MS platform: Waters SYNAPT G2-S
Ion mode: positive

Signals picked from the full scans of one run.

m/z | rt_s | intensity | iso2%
1170.063 | 391 | 5.2e3 | -
935.662 | 391 | 1.9e3 | -
936.311 | 391 | 1.7e3 | -
985.545 | 391 | 1.4e3 | -
1112.014 | 391 | 1.3e3 | -
982.118 | 392 | 1.6e3 | -
1098.076 | 393 | 7.2e3 | -
1100.721 | 393 | 5.9e3 | -
1100.185 | 393 | 5.6e3 | -
1169.207 | 393 | 2.7e3 | -
1166.067 | 393 | 1.9e3 | -
984.956 | 393 | 1.7e3 | -
1112.077 | 393 | 1.1e3 | -
1168.824 | 394 | 1.7e3 | -
1166.697 | 394 | 1.1e3 | -
988.429 | 394 | 9.6e2 | -
1166.326 | 395 | 6.0e3 | -
1169.948 | 395 | 5.7e3 | -
1181.530 | 395 | 4.8e3 | -
1168.999 | 395 | 4.3e3 | -
1101.840 | 395 | 2.3e3 | -
985.009 | 395 | 1.7e3 | -
1036.444 | 395 | 1.3e3 | -
1040.795 | 396 | 5.5e3 | -
1170.701 | 396 | 1.5e3 | -
1168.891 | 396 | 1.2e3 | -
1112.328 | 397 | 7.2e3 | -
933.302 | 397 | 9.0e2 | -
1039.177 | 398 | 6.4e3 | -
1039.899 | 398 | 4.0e3 | -
1181.886 | 398 | 1.8e3 | -
985.800 | 399 | 1.1e3 | -
1167.416 | 399 | 8.3e2 | -
1097.899 | 400 | 7.0e3 | -
1097.598 | 400 | 6.6e3 | -
1102.016 | 400 | 4.2e3 | -
985.905 | 400 | 2.1e3 | -
1166.082 | 400 | 2.0e3 | -
1101.480 | 401 | 2.2e3 | -
1112.431 | 401 | 2.0e3 | -
984.908 | 401 | 1.9e3 | -
1169.196 | 401 | 1.8e3 | -
1181.896 | 401 | 1.4e3 | -
936.358 | 401 | 7.2e2 | -
1040.569 | 402 | 2.5e3 | -
1169.331 | 402 | 2.5e3 | -
1101.067 | 402 | 1.8e3 | -
982.220 | 402 | 1.8e3 | -
1168.959 | 402 | 1.5e3 | -
985.331 | 402 | 8.9e2 | -
1100.889 | 403 | 6.0e3 | -
1112.139 | 403 | 4.7e3 | -
1166.273 | 403 | 1.9e3 | -
1181.769 | 403 | 1.5e3 | -
1166.028 | 403 | 1.4e3 | -
1039.731 | 403 | 1.2e3 | -
1171.377 | 403 | 1.2e3 | -
1050.794 | 403 | 1.1e3 | -
1039.843 | 403 | 9.9e2 | -
250.177 | 405 | 2.2e3 | -
1100.313 | 405 | 1.8e3 | -
1098.004 | 405 | 1.5e3 | -
982.008 | 405 | 1.2e3 | -
935.564 | 405 | 1.0e3 | -
1169.822 | 405 | 9.9e2 | -
1170.524 | 406 | 1.6e3 | -
1050.628 | 406 | 1.1e3 | -
936.457 | 406 | 1.0e3 | -
995.225 | 406 | 9.1e2 | -
1170.716 | 406 | 7.3e2 | -
1169.637 | 407 | 1.8e3 | -
1036.515 | 407 | 1.5e3 | -
1036.676 | 408 | 1.8e3 | -
237.149 | 408 | 1.1e3 | -
1097.782 | 409 | 1.3e3 | -
1169.319 | 410 | 1.7e3 | -
1100.304 | 410 | 1.2e3 | -
984.903 | 410 | 9.6e2 | -
1166.147 | 411 | 2.0e3 | -
1037.175 | 411 | 6.3e2 | -
1101.534 | 412 | 1.1e3 | -
982.171 | 412 | 1.1e3 | -
984.850 | 412 | 1.1e3 | -
982.116 | 412 | 1.0e3 | -
285.076 | 413 | 1.7e3 | -
1036.568 | 413 | 1.4e3 | -
1169.440 | 413 | 1.3e3 | -
1040.624 | 413 | 6.4e2 | -
253.142 | 413 | 6.0e2 | -
1097.955 | 414 | 1.9e3 | -
1036.797 | 414 | 1.3e3 | -
1098.014 | 414 | 1.1e3 | -
1037.000 | 414 | 1.0e3 | -
1181.853 | 414 | 9.2e2 | -
1100.371 | 414 | 7.4e2 | -
1170.192 | 415 | 1.4e3 | -
1112.492 | 415 | 9.1e2 | -
982.229 | 415 | 9.0e2 | -
982.323 | 416 | 9.4e2 | -
985.905 | 416 | 7.8e2 | -
985.750 | 418 | 1.1e3 | -
1104.615 | 418 | 9.3e2 | -
1100.506 | 418 | 6.3e2 | -
1170.319 | 419 | 1.3e3 | -
1040.010 | 419 | 8.6e2 | -
1169.566 | 419 | 8.1e2 | -
1039.615 | 419 | 7.8e2 | -
1170.828 | 419 | 7.7e2 | -
985.602 | 419 | 4.5e2 | -
1040.360 | 420 | 1.2e3 | -
1098.094 | 420 | 6.3e2 | -
1097.511 | 420 | 4.4e2 | -
1040.130 | 421 | 7.1e2 | -
1101.614 | 421 | 7.0e2 | -
1167.012 | 421 | 5.1e2 | -
144.992 | 422 | 5.2e2 | -
308.207 | 423 | 7.7e2 | -
936.357 | 423 | 5.9e2 | -
179.143 | 425 | 3.5e3 | -
1036.899 | 425 | 5.8e2 | -
368.150 | 426 | 2.0e3 | -
1069.560 | 426 | 1.8e3 | -
384.117 | 426 | 1.4e3 | -
390.132 | 426 | 5.1e2 | -
1169.198 | 428 | 4.0e2 | -
1166.391 | 430 | 4.9e2 | -
329.172 | 431 | 2.4e3 | -
330.175 | 431 | 1.8e3 | -
1100.541 | 431 | 1.1e3 | -
1101.420 | 431 | 7.2e2 | -
376.259 | 432 | 8.1e3 | -
439.209 | 432 | 4.1e2 | -
423.236 | 433 | 9.7e2 | -
357.209 | 440 | 8.2e2 | -
336.251 | 442 | 9.8e2 | -
338.267 | 443 | 2.9e3 | -
279.231 | 445 | 4.5e2 | -
633.357 | 446 | 1.9e3 | -
397.164 | 449 | 4.3e2 | -
337.236 | 450 | 9.3e2 | -
186.186 | 451 | 5.1e2 | -
268.264 | 452 | 5.8e3 | -
329.316 | 452 | 2.1e3 | -
353.209 | 452 | 7.2e2 | -
974.493 | 454 | 6.9e2 | -
346.311 | 455 | 1.4e3 | -
350.254 | 455 | 1.2e3 | 19
435.199 | 456 | 1.8e3 | -
307.188 | 456 | 1.7e3 | -
323.161 | 456 | 5.0e2 | -
438.199 | 456 | 4.8e2 | -
304.301 | 456 | 4.6e2 | -
229.086 | 457 | 1.4e3 | -
266.209 | 458 | 1.0e3 | -
103.076 | 459 | 6.9e3 | -
175.133 | 459 | 6.6e3 | -
374.326 | 464 | 2.5e3 | -
732.546 | 464 | 5.6e2 | -
334.236 | 465 | 1.1e3 | -
350.210 | 465 | 4.5e2 | -
454.329 | 466 | 2.6e3 | -
293.212 | 466 | 5.7e2 | -
974.500 | 466 | 4.0e2 | -
839.288 | 467 | 2.8e3 | -
824.317 | 467 | 1.8e3 | -
272.295 | 467 | 4.6e2 | -
337.273 | 470 | 1.0e3 | -
357.170 | 470 | 8.3e2 | -
520.340 | 471 | 6.8e3 | -
327.078 | 473 | 3.5e3 | -
568.340 | 474 | 3.6e3 | -
480.344 | 474 | 7.1e2 | -
435.209 | 474 | 7.0e2 | -
337.273 | 476 | 1.1e3 | -
296.258 | 476 | 6.3e2 | -
289.154 | 477 | 3.7e3 | -
211.110 | 477 | 6.2e2 | -
314.285 | 478 | 1.5e3 | -
388.342 | 478 | 5.3e2 | -
263.199 | 479 | 5.5e2 | -
374.342 | 480 | 8.2e2 | -
279.231 | 480 | 7.3e2 | -
413.268 | 481 | 8.2e2 | -
212.238 | 483 | 1.1e3 | -
468.344 | 483 | 9.3e2 | -
119.086 | 483 | 6.9e2 | -
296.295 | 484 | 4.0e3 | -
282.279 | 484 | 7.3e2 | -
351.190 | 484 | 4.1e2 | -
105.034 | 486 | 1.2e3 | -
518.336 | 486 | 4.6e2 | -
381.110 | 487 | 3.0e3 | -
163.076 | 487 | 1.4e3 | -
413.136 | 487 | 7.5e2 | -
631.390 | 487 | 5.3e2 | -
577.205 | 488 | 1.2e3 | -
335.219 | 488 | 1.1e3 | -
269.209 | 489 | 1.5e3 | -
351.194 | 489 | 6.7e2 | -
565.355 | 489 | 5.7e2 | -
693.442 | 489 | 5.2e2 | -
437.206 | 490 | 7.3e3 | -
240.269 | 490 | 6.1e3 | -
299.162 | 490 | 4.0e3 | -
335.279 | 490 | 2.2e3 | -
429.282 | 490 | 1.9e3 | -
820.561 | 490 | 1.7e3 | -
313.235 | 490 | 1.2e3 | -
864.586 | 490 | 5.4e2 | -
133.086 | 490 | 5.1e2 | -
797.468 | 490 | 4.7e2 | -
666.384 | 490 | 4.6e2 | -
195.123 | 490 | 4.3e2 | -
688.484 | 491 | 8.2e3 | 10
395.206 | 491 | 4.9e3 | -
732.510 | 491 | 4.5e3 | 10
776.537 | 491 | 2.7e3 | 19
283.263 | 491 | 2.3e3 | -
820.567 | 491 | 9.1e2 | -
491.217 | 491 | 5.9e2 | -
401.347 | 491 | 4.1e2 | -
585.412 | 491 | 4.1e2 | -
518.322 | 492 | 7.3e3 | -
505.184 | 492 | 7.2e3 | -
473.308 | 492 | 7.1e3 | -
149.024 | 492 | 3.7e3 | -
286.310 | 492 | 3.1e3 | -
352.103 | 492 | 3.1e3 | -
489.284 | 492 | 2.7e3 | -
451.327 | 492 | 2.3e3 | -
649.413 | 492 | 1.3e3 | -
445.256 | 492 | 1.1e3 | -
467.228 | 492 | 9.4e2 | -
709.416 | 492 | 9.1e2 | -
671.458 | 492 | 6.4e2 | -
753.439 | 492 | 6.1e2 | -
693.435 | 492 | 5.8e2 | -
468.353 | 492 | 4.5e2 | -
317.208 | 492 | 4.0e2 | -
495.352 | 493 | 7.6e3 | -
533.310 | 493 | 5.4e3 | 14
227.201 | 493 | 4.7e3 | -
512.379 | 493 | 3.9e3 | -
621.360 | 493 | 2.3e3 | 22
522.357 | 493 | 2.0e3 | -
665.388 | 493 | 1.7e3 | 12
627.431 | 493 | 1.3e3 | -
962.414 | 493 | 7.6e2 | -
709.406 | 493 | 4.3e2 | -
539.379 | 494 | 7.2e3 | -
561.361 | 494 | 6.8e3 | 5
577.335 | 494 | 4.2e3 | 15
583.406 | 494 | 3.2e3 | -
605.388 | 494 | 2.4e3 | -
277.215 | 494 | 6.1e2 | -
341.318 | 494 | 5.9e2 | -
400.342 | 495 | 1.6e3 | -
301.142 | 496 | 6.6e3 | -
372.347 | 496 | 6.0e3 | -
317.116 | 496 | 1.1e3 | -
273.186 | 497 | 4.3e2 | -
304.300 | 498 | 3.9e3 | -
496.351 | 498 | 4.3e2 | -
457.365 | 498 | 4.1e2 | -
561.355 | 498 | 4.0e2 | -
320.256 | 499 | 2.7e3 | -
428.373 | 499 | 1.1e3 | -
280.264 | 499 | 6.9e2 | -
263.238 | 499 | 4.6e2 | -
194.118 | 499 | 4.5e2 | -
792.597 | 499 | 4.0e2 | -
104.108 | 500 | 7.4e2 | -
504.342 | 502 | 2.2e3 | -
378.261 | 502 | 6.9e2 | -
416.374 | 503 | 2.1e3 | -
279.232 | 504 | 5.3e2 | -
365.136 | 504 | 5.1e2 | -
358.368 | 505 | 2.3e3 | -
614.447 | 505 | 2.2e3 | -
659.475 | 505 | 4.8e2 | -
570.421 | 506 | 2.8e3 | -
526.395 | 507 | 2.8e3 | -
369.384 | 507 | 1.3e3 | -
508.376 | 508 | 6.1e3 | -
227.201 | 508 | 4.3e3 | -
228.233 | 508 | 2.3e3 | -
283.225 | 508 | 2.1e3 | -
766.534 | 508 | 1.1e3 | -
421.315 | 508 | 6.7e2 | -
371.221 | 508 | 5.5e2 | -
810.555 | 508 | 4.6e2 | -
498.399 | 508 | 4.4e2 | -
597.084 | 509 | 3.5e3 | -
575.102 | 509 | 2.4e3 | -
510.355 | 509 | 2.3e3 | -
722.504 | 509 | 1.4e3 | -
593.133 | 509 | 1.0e3 | -
393.323 | 509 | 4.4e2 | -
678.478 | 510 | 1.7e3 | -
730.496 | 510 | 4.3e2 | -
590.426 | 511 | 3.7e3 | -
634.451 | 511 | 2.3e3 | -
313.214 | 511 | 1.9e3 | -
329.189 | 511 | 6.9e2 | -
642.442 | 511 | 5.9e2 | -
686.472 | 511 | 4.8e2 | -
598.415 | 511 | 4.7e2 | -
546.400 | 512 | 3.7e3 | -
502.374 | 512 | 3.4e3 | -
268.300 | 512 | 1.6e3 | -
485.346 | 512 | 7.8e2 | -
291.230 | 512 | 7.5e2 | -
441.325 | 512 | 5.7e2 | -
529.371 | 512 | 5.4e2 | -
363.311 | 512 | 4.8e2 | -
331.224 | 513 | 3.0e3 | -
375.251 | 513 | 1.6e3 | -
458.346 | 513 | 1.5e3 | -
441.319 | 513 | 1.3e3 | -
397.295 | 513 | 1.1e3 | -
271.154 | 513 | 8.5e2 | -
347.198 | 513 | 8.3e2 | -
419.273 | 513 | 4.0e2 | -
622.407 | 514 | 2.7e3 | -
311.294 | 514 | 1.3e3 | -
669.622 | 514 | 5.2e2 | -
812.444 | 514 | 4.6e2 | -
350.266 | 515 | 2.2e3 | -
282.279 | 515 | 1.4e3 | -
588.364 | 515 | 7.2e2 | -
732.507 | 516 | 7.5e2 | -
595.373 | 516 | 6.1e2 | -
379.224 | 518 | 1.5e3 | -
363.251 | 518 | 1.5e3 | -
428.375 | 518 | 1.4e3 | -
668.617 | 518 | 9.3e2 | -
369.348 | 518 | 8.5e2 | -
793.593 | 518 | 5.1e2 | -
283.263 | 518 | 5.0e2 | -
399.217 | 518 | 4.7e2 | -
400.379 | 519 | 3.9e3 | -
592.396 | 520 | 1.3e3 | -
776.572 | 521 | 1.6e3 | -
820.600 | 521 | 4.0e2 | -
732.547 | 522 | 2.7e3 | -
228.233 | 522 | 1.1e3 | -
326.379 | 522 | 6.9e2 | -
600.478 | 522 | 5.3e2 | -
376.321 | 522 | 4.3e2 | -
688.520 | 523 | 3.7e3 | -
305.245 | 523 | 6.1e2 | -
171.150 | 523 | 5.0e2 | -
600.468 | 524 | 6.3e3 | -
644.493 | 524 | 4.3e3 | -
383.363 | 524 | 1.0e3 | -
606.411 | 525 | 1.9e3 | -
672.524 | 525 | 1.4e3 | -
444.404 | 525 | 9.1e2 | -
571.464 | 525 | 7.1e2 | -
550.631 | 525 | 4.9e2 | -
251.047 | 526 | 6.2e3 | -
451.362 | 526 | 5.1e3 | -
495.388 | 526 | 2.3e3 | -
547.358 | 526 | 1.2e3 | -
737.262 | 526 | 1.2e3 | -
672.527 | 526 | 1.1e3 | -
506.361 | 526 | 7.3e2 | -
506.318 | 526 | 4.8e2 | -
103.956 | 526 | 4.0e2 | -
341.266 | 527 | 6.1e3 | -
424.363 | 527 | 5.9e3 | -
319.284 | 527 | 4.2e3 | -
357.239 | 527 | 3.1e3 | -
151.097 | 527 | 2.7e3 | -
195.123 | 527 | 1.7e3 | -
133.086 | 527 | 1.5e3 | -
429.261 | 527 | 1.3e3 | -
177.114 | 527 | 9.2e2 | -
790.590 | 527 | 5.1e2 | -
311.127 | 527 | 4.2e2 | -
374.302 | 529 | 1.5e3 | -
352.322 | 529 | 5.6e2 | -
486.342 | 530 | 6.5e2 | -
537.361 | 530 | 4.8e2 | -
367.246 | 531 | 9.7e2 | -
886.608 | 531 | 7.1e2 | -
442.318 | 532 | 6.9e2 | -
798.558 | 532 | 6.5e2 | -
754.530 | 534 | 1.1e3 | -
427.245 | 534 | 8.4e2 | -
514.379 | 534 | 6.3e2 | -
952.728 | 534 | 4.4e2 | -
337.274 | 534 | 4.1e2 | -
730.570 | 535 | 1.0e3 | -
710.503 | 535 | 7.6e2 | -
311.255 | 536 | 7.7e3 | -
327.230 | 536 | 1.4e3 | -
133.065 | 536 | 8.5e2 | -
730.560 | 536 | 7.8e2 | -
768.547 | 536 | 7.6e2 | -
